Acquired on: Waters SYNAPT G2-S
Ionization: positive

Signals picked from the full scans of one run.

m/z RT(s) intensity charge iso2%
129.015 299 2.6e2 - -
114.966 299 1.8e2 - -
181.085 302 2.1e3 - -
476.244 302 1.7e3 - -
165.054 302 6.5e2 - -
453.162 302 6.0e2 - -
282.219 302 3.9e2 - -
179.063 302 3.8e2 - -
130.007 302 2.7e2 - -
360.236 307 1.4e3 - -
431.186 307 1.2e3 - -
144.991 307 1.1e3 - -
236.937 307 1.1e3 - -
131.048 307 1.1e3 - -
218.927 307 1.0e3 - -
208.943 307 7.9e2 - -
191.939 307 7.8e2 - -
167.916 307 6.6e2 - -
223.906 307 6.2e2 - -
117.959 307 4.4e2 - -
122.026 307 4.4e2 - -
138.989 307 3.1e2 - -
233.077 310 2.0e3 - -
383.130 310 1.8e3 - -
112.955 310 1.0e3 - -
151.922 310 9.3e2 - -
149.059 310 7.9e2 - -
411.232 310 6.8e2 - -
201.955 310 5.7e2 - -
249.145 310 4.1e2 - -
174.128 310 3.0e2 - -
201.886 310 2.2e2 - -
235.167 315 9.5e2 - -
209.938 315 7.5e2 - -
298.167 315 4.6e2 - -
370.220 319 1.5e3 - -
239.058 319 1.4e3 - -
254.023 319 1.1e3 - -
287.098 319 8.6e2 - -
309.129 319 3.8e2 - -
